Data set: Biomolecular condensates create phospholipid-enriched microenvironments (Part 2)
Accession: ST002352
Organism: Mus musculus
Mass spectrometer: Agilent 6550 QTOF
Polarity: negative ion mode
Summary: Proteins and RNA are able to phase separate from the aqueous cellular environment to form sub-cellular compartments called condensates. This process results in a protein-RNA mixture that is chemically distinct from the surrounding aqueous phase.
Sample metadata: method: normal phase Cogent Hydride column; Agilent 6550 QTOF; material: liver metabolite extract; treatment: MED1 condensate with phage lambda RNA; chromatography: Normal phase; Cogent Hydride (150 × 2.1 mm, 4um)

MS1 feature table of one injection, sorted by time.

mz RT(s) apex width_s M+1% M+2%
225.004 1571 9.0e3 17 - -
323.003 1571 7.1e3 8 - -
297.006 1572 3.1e4 24 26 20
252.003 1572 2.6e4 27 - -
182.965 1572 1.1e4 14 - -
391.006 1572 5.9e3 4 - -
208.992 1573 3.3e4 32 - -
605.156 1573 3.2e4 13 27 -
627.138 1573 1.9e4 15 - -
341.011 1573 1.9e4 20 - -
649.119 1573 8.6e3 8 - -
322.006 1573 8.3e3 11 - -
366.013 1573 7.3e3 8 - -
405.094 1573 6.2e3 5 - -
919.228 1573 5.6e3 4 - -
369.992 1573 4.7e3 5 - -
354.032 1574 2.3e4 13 - -
355.028 1574 2.0e4 14 - -
312.022 1574 9.2e3 11 - -
338.022 1574 7.0e3 8 - -
293.015 1574 6.8e3 6 - -
321.007 1574 5.6e3 7 - -
336.022 1574 5.4e3 5 - -
207.995 1575 2.1e4 30 - -
222.011 1575 1.8e4 26 - -
339.019 1575 1.7e4 16 - -
295.012 1575 1.7e4 21 - -
277.999 1575 7.9e3 8 - -
278.995 1575 7.2e3 9 - -
308.038 1575 6.5e3 7 - -
352.036 1575 6.1e3 7 - -
294.016 1575 5.5e3 7 - -
380.028 1575 4.8e3 5 - -
440.995 1575 4.3e3 5 - -
296.009 1576 3.2e4 24 - -
252.999 1576 3.1e4 31 - -
309.028 1576 2.3e4 18 - -
353.034 1576 1.7e4 12 - -
643.111 1576 1.4e4 6 - -
303.056 1576 9.4e3 5 - -
373.004 1576 8.0e3 6 - -
288.034 1576 7.2e3 6 - -
665.092 1576 7.2e3 4 - -
350.051 1576 6.6e3 4 - -
190.038 1576 6.4e3 7 - -
148.028 1577 4.8e4 10 - -
131.014 1577 4.4e4 11 - -
310.025 1577 4.1e4 18 - -
130.017 1577 3.7e4 10 - -
311.021 1577 3.3e4 20 - -
304.053 1577 3.0e4 7 - -
351.023 1577 1.8e4 7 - -
163.041 1577 1.8e4 14 - -
151.021 1577 1.7e4 12 - -
162.044 1577 1.6e4 11 - -
621.130 1577 1.5e4 6 - -
259.049 1577 1.5e4 8 - -
238.037 1577 1.4e4 12 - -
239.033 1577 1.4e4 8 - -
150.024 1577 1.2e4 11 - -
147.031 1577 1.2e4 11 - -
176.021 1577 1.1e4 10 - -
231.051 1577 7.7e3 9 - -
117.020 1577 6.1e3 8 - -
332.040 1577 5.7e3 5 - -
107.018 1577 4.3e3 5 - -
175.021 1578 4.8e4 10 - -
174.024 1578 4.4e4 10 - -
267.014 1578 4.0e4 20 22 -
193.030 1578 3.9e4 10 - -
266.018 1578 3.4e4 18 - -
194.031 1578 3.1e4 9 - -
195.027 1578 2.9e4 9 - -
192.034 1578 2.7e4 9 - -
233.045 1578 2.7e4 13 - -
232.048 1578 2.6e4 10 - -
223.007 1578 2.3e4 30 - -
173.027 1578 2.2e4 11 - -
236.042 1578 1.8e4 6 - -
237.039 1578 1.8e4 7 - -
177.015 1578 1.3e4 5 - -
191.036 1578 1.3e4 11 - -
388.979 1578 1.2e4 5 - -
129.021 1578 1.1e4 10 - -
276.054 1578 1.1e4 6 - -
659.085 1578 1.1e4 4 - -
118.037 1578 9.1e3 11 - -
215.042 1578 8.7e3 7 - -
277.051 1578 7.8e3 8 - -
133.010 1578 7.8e3 11 - -
234.045 1578 7.5e3 5 - -
275.058 1578 7.1e3 5 - -
189.034 1578 6.5e3 6 - -
188.038 1578 5.4e3 5 - -
281.037 1578 5.3e3 6 - -
243.989 1578 5.2e3 7 - -
177.056 1578 5.0e3 4 - -
279.049 1578 4.9e3 4 - -
228.136 1582 4.0e4 5 - -
436.978 1582 2.0e4 7 - -
434.948 1582 8.4e3 5 - -
128.997 1582 7.3e3 5 - -
548.899 1583 4.5e4 4 - -
646.876 1583 4.2e4 4 - -
354.944 1583 2.9e4 4 - -
744.852 1583 2.8e4 4 - -
452.921 1583 2.5e4 4 - -
648.874 1583 2.0e4 4 - -
550.898 1583 1.9e4 4 - -
61.017 1583 1.8e4 95 - -
600.904 1583 1.5e4 9 - -
698.882 1583 1.2e4 7 - -
142.976 1583 1.1e4 6 - -
796.859 1583 9.9e3 6 - -
238.995 1583 9.3e3 16 - -
336.972 1583 8.8e3 6 - -
894.835 1583 8.3e3 4 - -
700.880 1583 5.9e3 5 - -
504.927 1583 5.8e3 10 - -
798.857 1583 5.6e3 4 - -
602.903 1583 5.5e3 8 - -
404.951 1584 3.0e4 15 - -
502.928 1584 1.9e4 12 - -
406.950 1586 7.3e3 12 - -
164.986 1587 1.2e4 35 - -
368.000 1587 8.6e3 16 - -
486.954 1587 5.4e3 5 - -
794.935 1587 4.4e3 4 - -
42.002 1588 2.4e4 127 - -
164.042 1588 1.9e4 115 - -
223.011 1588 1.6e4 74 - -
734.997 1588 1.6e4 12 - -
368.996 1588 1.4e4 19 - -
44.998 1588 1.1e4 37 - -
222.013 1588 1.0e4 4 - -
178.005 1588 6.3e3 8 - -
163.988 1588 6.2e3 6 - -
810.910 1588 5.6e3 5 - -
101.004 1588 5.4e3 5 - -
736.997 1588 5.1e3 5 - -
848.866 1588 5.0e3 5 - -
161.047 1588 4.9e3 5 - -
458.989 1588 4.6e3 5 - -
103.024 1589 2.1e4 102 - -
162.044 1589 1.9e4 109 - -
772.953 1589 1.2e4 8 - -
388.979 1589 8.4e3 13 - -
408.992 1589 6.5e3 19 - -
177.056 1589 6.5e3 10 - -
1065.043 1589 5.3e3 6 - -
774.952 1589 5.2e3 5 - -
144.033 1590 7.3e3 11 - -
115.040 1590 6.4e3 7 - -
117.056 1590 5.7e3 7 - -
147.031 1591 1.6e4 88 - -
279.049 1591 1.3e4 69 - -
756.979 1591 6.4e3 7 - -
72.993 1591 6.3e3 7 - -
697.041 1592 2.4e4 19 - -
280.048 1592 1.6e4 98 - -
320.061 1592 1.0e4 26 - -
699.040 1592 7.7e3 11 - -
176.059 1592 6.0e3 7 - -
313.018 1592 5.9e3 6 - -
381.017 1592 5.4e3 9 - -
343.055 1593 9.9e3 24 - -
376.986 1593 7.1e3 32 - -
312.021 1593 7.0e3 12 - -
268.015 1593 6.9e3 9 - -
233.075 1593 6.5e3 10 - -
1027.088 1593 6.5e3 10 - -
189.027 1595 9.4e3 10 - -
698.044 1595 7.0e3 11 - -
659.085 1596 4.7e4 46 26 -
989.131 1596 1.7e4 28 - -
215.042 1596 1.2e4 58 - -
202.999 1596 9.4e3 18 - -
34.968 1596 8.6e3 25 - -
196.027 1596 8.6e3 12 - -
225.003 1596 7.9e3 13 - -
331.043 1597 2.8e4 138 - -
207.995 1597 1.5e4 85 - -
290.034 1597 9.4e3 6 - -
681.067 1598 1.4e4 29 - -
1035.993 1598 8.2e3 17 - -
152.019 1598 8.2e3 15 - -
286.042 1598 7.2e3 14 - -
322.006 1599 1.1e4 31 - -
661.086 1599 1.0e4 27 - -
278.047 1599 1.0e4 26 - -
201.023 1599 7.7e3 16 - -
277.999 1599 7.2e3 15 - -
278.997 1599 6.2e3 15 - -
365.017 1601 9.7e3 21 - -
351.022 1602 2.4e4 62 - -
172.030 1602 1.1e4 54 - -
319.064 1602 7.2e3 20 - -
188.039 1602 7.0e3 17 - -
295.012 1603 1.5e4 97 - -
348.059 1604 1.2e4 63 - -
209.992 1604 8.6e3 21 - -
314.068 1604 7.3e3 9 - -
351.047 1606 2.0e4 86 - -
299.003 1606 8.8e3 22 - -
326.988 1607 1.3e4 97 - -
212.981 1607 1.1e4 55 - -
230.988 1607 9.2e3 27 - -
358.997 1607 9.2e3 45 - -
235.040 1608 2.6e4 116 - -
234.026 1608 1.7e4 115 - -
953.177 1608 8.4e3 22 - -
357.039 1609 8.7e3 20 - -
358.037 1609 8.3e3 17 - -
951.175 1611 3.3e4 98 - -
332.042 1611 1.9e4 141 - -
973.157 1612 1.6e4 62 - -
153.013 1612 1.2e4 48 - -
192.992 1612 1.2e4 52 - -
254.995 1613 1.3e4 69 - -
176.999 1613 1.3e4 7 - -
161.020 1613 9.8e3 39 - -
403.101 1613 8.0e3 6 - -
234.045 1615 1.8e4 146 - -
339.019 1616 1.7e4 90 - -
353.034 1616 1.3e4 64 - -
196.027 1616 1.0e4 31 - -
289.266 1616 1.0e4 11 - -
980.016 1617 1.6e4 141 - -
644.114 1617 1.0e4 21 - -
142.994 1619 1.3e4 96 - -
251.007 1619 1.1e4 42 - -
298.006 1622 1.1e4 40 - -
189.035 1622 9.2e3 38 - -
222.018 1623 1.2e4 46 - -
253.999 1624 1.1e4 43 - -
290.035 1625 1.1e4 30 - -
322.006 1625 9.7e3 8 - -
403.102 1625 9.1e3 8 - -
215.067 1626 1.0e4 42 - -
196.027 1629 1.1e4 7 - -
355.028 1630 1.5e4 100 - -
289.032 1631 1.6e4 112 - -
674.041 1631 1.4e4 66 - -
952.179 1633 1.3e4 50 - -
276.994 1634 1.6e4 104 - -
189.020 1635 1.1e4 58 - -
346.000 1637 1.3e4 62 - -
294.984 1638 1.2e4 70 - -
391.008 1639 1.3e4 77 - -
281.045 1640 1.4e4 65 - -
366.013 1641 1.2e4 55 - -
139.998 1649 1.3e4 63 - -
936.205 1653 1.9e4 116 - -
333.038 1653 1.3e4 66 - -
287.037 1656 1.8e4 81 - -
316.044 1659 1.4e4 77 - -
957.183 1664 1.3e4 64 - -
132.014 1671 1.8e4 132 - -
351.044 1678 1.7e4 7 - -
120.035 1679 1.6e4 130 - -
351.048 1683 1.5e4 13 - -
275.058 1684 1.5e4 113 - -
223.011 1692 1.4e4 37 - -
140.995 1694 1.8e4 130 - -
407.091 1707 1.6e4 108 - -
235.039 1708 2.3e4 5 - -
920.231 1709 1.5e4 14 - -
117.020 1710 1.7e4 133 - -
231.051 1710 1.5e4 131 - -
42.002 1717 1.5e4 8 - -
407.091 1718 1.6e4 8 - -
289.275 1725 2.0e4 14 - -
407.091 1726 1.6e4 6 - -
920.230 1733 1.5e4 8 - -
331.044 1734 1.7e4 10 - -
